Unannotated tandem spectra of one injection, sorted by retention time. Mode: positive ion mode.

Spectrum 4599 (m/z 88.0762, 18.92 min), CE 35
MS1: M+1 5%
70.0658 17.7 / 88.0762 100.0

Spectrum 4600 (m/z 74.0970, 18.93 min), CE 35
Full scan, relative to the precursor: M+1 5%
57.0708 0.9 / 74.0971 100.0

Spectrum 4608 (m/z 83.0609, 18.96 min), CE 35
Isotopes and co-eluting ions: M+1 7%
56.0503 0.7 / 59.0499 1.5 / 83.0610 100.0

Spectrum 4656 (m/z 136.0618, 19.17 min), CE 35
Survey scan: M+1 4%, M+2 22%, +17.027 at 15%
91.0547 8.8 / 95.0609 26.9 / 136.0622 100.0

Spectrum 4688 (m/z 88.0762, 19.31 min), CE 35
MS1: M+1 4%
70.0658 18.4 / 88.0762 100.0

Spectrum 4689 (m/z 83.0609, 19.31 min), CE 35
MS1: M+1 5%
56.0503 1.2 / 62.0518 0.9 / 83.0610 100.0

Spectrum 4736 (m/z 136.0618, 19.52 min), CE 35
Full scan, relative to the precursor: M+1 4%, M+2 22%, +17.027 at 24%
91.0549 9.4 / 93.0135 1.4 / 95.0609 32.5 / 136.0622 100.0

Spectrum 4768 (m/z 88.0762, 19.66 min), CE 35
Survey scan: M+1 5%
70.0658 18.4 / 88.0762 100.0

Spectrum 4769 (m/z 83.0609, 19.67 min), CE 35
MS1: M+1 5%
83.0609 100.0

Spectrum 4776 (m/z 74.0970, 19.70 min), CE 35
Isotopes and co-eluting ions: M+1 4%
57.0706 1.3 / 74.0971 100.0

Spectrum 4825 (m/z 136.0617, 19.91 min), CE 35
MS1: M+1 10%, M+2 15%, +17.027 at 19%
53.0103 1.1 / 75.1072 1.3 / 91.0546 7.1 / 95.0608 22.3 / 136.0621 100.0

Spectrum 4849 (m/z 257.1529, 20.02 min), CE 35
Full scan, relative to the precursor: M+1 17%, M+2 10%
153.9218 4.1 / 174.9470 5.1 / 212.0950 100.0 / 212.1422 3.9

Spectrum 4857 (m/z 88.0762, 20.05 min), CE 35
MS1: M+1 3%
70.0658 17.9 / 88.0762 100.0

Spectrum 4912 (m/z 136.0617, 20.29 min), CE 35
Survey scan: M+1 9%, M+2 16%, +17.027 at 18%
89.8946 1.4 / 91.0548 7.9 / 95.0608 22.3 / 108.0805 1.6 / 136.0620 100.0

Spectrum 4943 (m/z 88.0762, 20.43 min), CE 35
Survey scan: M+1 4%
70.0658 17.2 / 88.0762 100.0

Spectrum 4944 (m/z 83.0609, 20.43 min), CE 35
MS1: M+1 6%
53.0030 0.8 / 59.0499 1.2 / 83.0610 100.0

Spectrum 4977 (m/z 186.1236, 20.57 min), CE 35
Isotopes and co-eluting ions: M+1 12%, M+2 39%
57.9598 1.0 / 81.0707 2.9 / 121.9660 1.2 / 123.0810 1.5 / 123.1170 1.8
151.0757 2.4 / 186.1242 100.0

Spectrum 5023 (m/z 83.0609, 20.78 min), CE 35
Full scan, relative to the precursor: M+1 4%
56.0502 2.6 / 57.5922 1.1 / 70.9699 1.1 / 74.4665 1.1 / 78.5452 1.1
81.4451 1.3 / 83.0609 100.0

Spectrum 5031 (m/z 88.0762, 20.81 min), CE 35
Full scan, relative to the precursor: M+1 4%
70.0658 18.0 / 88.0762 100.0

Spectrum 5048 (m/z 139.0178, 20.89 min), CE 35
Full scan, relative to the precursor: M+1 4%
56.9656 100.0 / 65.0086 8.5 / 68.0936 7.7 / 97.0656 19.9 / 97.9915 9.2
121.0399 11.2

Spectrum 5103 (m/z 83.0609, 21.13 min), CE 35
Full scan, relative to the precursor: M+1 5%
83.0610 100.0

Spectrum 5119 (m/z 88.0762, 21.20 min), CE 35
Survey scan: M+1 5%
70.0658 17.3 / 88.0762 100.0

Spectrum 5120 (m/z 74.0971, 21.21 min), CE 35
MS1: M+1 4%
57.0707 1.5 / 74.0971 100.0

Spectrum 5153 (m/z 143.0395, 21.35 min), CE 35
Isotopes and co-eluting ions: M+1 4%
78.9978 2.9 / 79.0186 2.0 / 97.0081 16.4 / 100.1127 2.1 / 102.0133 7.0
120.0238 100.0 / 125.0711 2.7 / 143.0394 10.1

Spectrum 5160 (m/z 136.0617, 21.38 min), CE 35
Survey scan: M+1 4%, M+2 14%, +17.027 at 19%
56.9146 1.2 / 91.0546 10.0 / 95.0609 22.9 / 108.0815 1.9 / 136.0621 100.0

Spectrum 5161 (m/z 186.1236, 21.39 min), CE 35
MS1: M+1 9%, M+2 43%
81.0705 2.3 / 109.1145 1.4 / 122.0029 1.6 / 123.1173 2.1 / 186.1242 100.0

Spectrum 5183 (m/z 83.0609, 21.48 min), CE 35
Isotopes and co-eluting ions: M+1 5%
64.5567 1.0 / 79.9783 1.0 / 80.2608 1.0 / 83.0609 100.0

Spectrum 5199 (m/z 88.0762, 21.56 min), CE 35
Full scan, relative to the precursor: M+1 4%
70.0658 16.4 / 88.0762 100.0

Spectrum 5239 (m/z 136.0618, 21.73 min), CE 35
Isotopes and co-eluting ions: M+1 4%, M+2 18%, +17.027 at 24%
75.0904 1.1 / 91.0548 6.9 / 95.0609 16.9 / 108.9416 1.3 / 114.1415 1.3
128.8365 1.3 / 136.0622 100.0

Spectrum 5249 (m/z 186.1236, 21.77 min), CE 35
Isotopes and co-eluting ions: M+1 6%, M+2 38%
67.0549 1.9 / 81.0706 2.3 / 123.1174 2.1 / 128.9536 2.0 / 150.0062 1.4
163.0303 1.4 / 170.1166 1.8 / 186.1242 100.0

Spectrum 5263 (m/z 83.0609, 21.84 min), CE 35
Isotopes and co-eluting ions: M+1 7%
55.6075 1.1 / 83.0610 100.0

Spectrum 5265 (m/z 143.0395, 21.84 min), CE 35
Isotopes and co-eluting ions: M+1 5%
78.9976 2.2 / 97.0082 16.7 / 100.1129 2.0 / 102.0133 6.9 / 102.0556 2.6
120.0239 100.0 / 125.0713 3.4 / 126.0915 2.7 / 143.0395 8.4

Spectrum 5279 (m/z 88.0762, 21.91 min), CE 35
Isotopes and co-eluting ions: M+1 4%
70.0658 16.7 / 88.0762 100.0

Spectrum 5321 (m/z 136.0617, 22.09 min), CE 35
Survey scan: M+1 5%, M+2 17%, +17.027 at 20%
91.0548 9.8 / 95.0610 18.2 / 95.9022 1.8 / 108.0812 2.6 / 136.0621 100.0

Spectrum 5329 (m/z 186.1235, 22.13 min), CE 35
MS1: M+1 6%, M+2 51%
74.0045 1.5 / 81.0706 3.0 / 107.0867 1.9 / 109.0655 1.9 / 123.1175 3.1
186.1242 100.0

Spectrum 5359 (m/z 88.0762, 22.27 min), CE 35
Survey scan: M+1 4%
70.0658 18.1 / 88.0763 100.0

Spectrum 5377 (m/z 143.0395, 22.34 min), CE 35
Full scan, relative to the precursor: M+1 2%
78.9977 3.6 / 79.0186 2.8 / 97.0080 16.0 / 102.0133 5.6 / 120.0238 100.0
143.0396 10.2

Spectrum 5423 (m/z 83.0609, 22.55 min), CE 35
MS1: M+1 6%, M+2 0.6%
83.0610 100.0

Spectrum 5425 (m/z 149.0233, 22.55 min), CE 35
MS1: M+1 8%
59.0499 6.2 / 59.0611 6.8 / 73.0656 17.9 / 88.0764 13.0 / 105.0341 5.9
121.0290 11.0 / 126.0552 6.8 / 149.0234 100.0

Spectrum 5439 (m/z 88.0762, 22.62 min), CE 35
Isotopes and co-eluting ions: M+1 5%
70.0658 17.9 / 88.0762 100.0

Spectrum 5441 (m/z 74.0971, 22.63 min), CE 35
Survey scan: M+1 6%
57.0707 1.8 / 74.0971 100.0

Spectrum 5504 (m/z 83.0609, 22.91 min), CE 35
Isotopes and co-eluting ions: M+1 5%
56.0503 1.0 / 80.6235 1.0 / 83.0610 100.0

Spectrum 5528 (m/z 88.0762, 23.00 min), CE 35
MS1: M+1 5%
70.0658 18.2 / 88.0762 100.0

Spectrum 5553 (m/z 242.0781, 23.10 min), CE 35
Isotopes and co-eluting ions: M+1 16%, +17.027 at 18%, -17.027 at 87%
81.0705 6.8 / 95.0862 21.7 / 109.1018 9.1 / 171.1122 9.0 / 180.0849 6.4
182.0468 12.7 / 208.0253 9.8 / 225.0519 100.0 / 225.0733 9.1 / 226.0357 62.4

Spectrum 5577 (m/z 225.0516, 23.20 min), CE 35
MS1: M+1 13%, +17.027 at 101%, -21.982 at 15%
55.0551 41.6 / 66.0546 40.8 / 73.0656 82.5 / 125.0713 71.7 / 155.0349 67.0
165.0919 42.2 / 183.0772 87.4 / 184.1342 66.1 / 197.0958 73.2 / 208.0267 100.0

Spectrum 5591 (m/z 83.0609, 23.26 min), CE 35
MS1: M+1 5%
65.8489 2.4 / 71.5625 2.0 / 81.4346 2.1 / 83.0609 100.0

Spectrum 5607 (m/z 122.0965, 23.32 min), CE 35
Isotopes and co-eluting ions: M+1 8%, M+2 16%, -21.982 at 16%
104.0710 6.3 / 105.0702 0.7 / 122.0966 100.0

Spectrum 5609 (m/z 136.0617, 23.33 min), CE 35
91.0548 6.9 / 95.0609 72.4 / 108.0813 1.5 / 121.0894 2.2 / 136.0622 100.0

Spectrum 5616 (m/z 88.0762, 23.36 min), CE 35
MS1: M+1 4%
70.0658 18.6 / 88.0762 100.0

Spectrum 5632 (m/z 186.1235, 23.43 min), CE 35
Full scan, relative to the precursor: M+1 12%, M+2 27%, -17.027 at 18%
52.0455 1.3 / 81.0704 3.3 / 121.9668 4.0 / 123.1173 3.1 / 186.1246 100.0

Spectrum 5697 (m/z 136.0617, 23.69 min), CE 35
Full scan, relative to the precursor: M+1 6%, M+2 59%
91.0549 4.7 / 95.0609 66.0 / 136.0621 100.0

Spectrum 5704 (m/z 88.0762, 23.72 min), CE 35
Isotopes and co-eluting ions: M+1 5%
70.0658 17.2 / 88.0762 100.0

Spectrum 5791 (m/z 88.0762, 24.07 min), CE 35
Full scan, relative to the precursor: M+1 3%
70.0658 16.4 / 88.0762 100.0

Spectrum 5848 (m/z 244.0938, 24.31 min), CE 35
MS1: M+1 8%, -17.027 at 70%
95.0863 47.5 / 95.9414 41.2 / 104.9985 37.3 / 169.0865 73.1 / 210.0414 100.0

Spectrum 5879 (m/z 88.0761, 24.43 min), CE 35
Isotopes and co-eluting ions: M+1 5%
70.0658 18.4 / 88.0762 100.0

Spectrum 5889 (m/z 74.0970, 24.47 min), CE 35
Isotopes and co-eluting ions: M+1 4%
57.0706 0.7 / 74.0971 100.0

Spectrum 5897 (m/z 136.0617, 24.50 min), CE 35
91.0546 2.9 / 95.0608 51.0 / 136.0621 100.0

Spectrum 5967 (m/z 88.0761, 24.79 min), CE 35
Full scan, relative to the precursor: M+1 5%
70.0658 17.7 / 88.0762 100.0

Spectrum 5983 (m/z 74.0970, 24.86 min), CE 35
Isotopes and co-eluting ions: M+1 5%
57.0706 0.8 / 74.0971 100.0

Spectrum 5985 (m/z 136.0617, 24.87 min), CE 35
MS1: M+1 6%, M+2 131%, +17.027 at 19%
91.0547 2.6 / 95.0609 60.9 / 136.0619 100.0

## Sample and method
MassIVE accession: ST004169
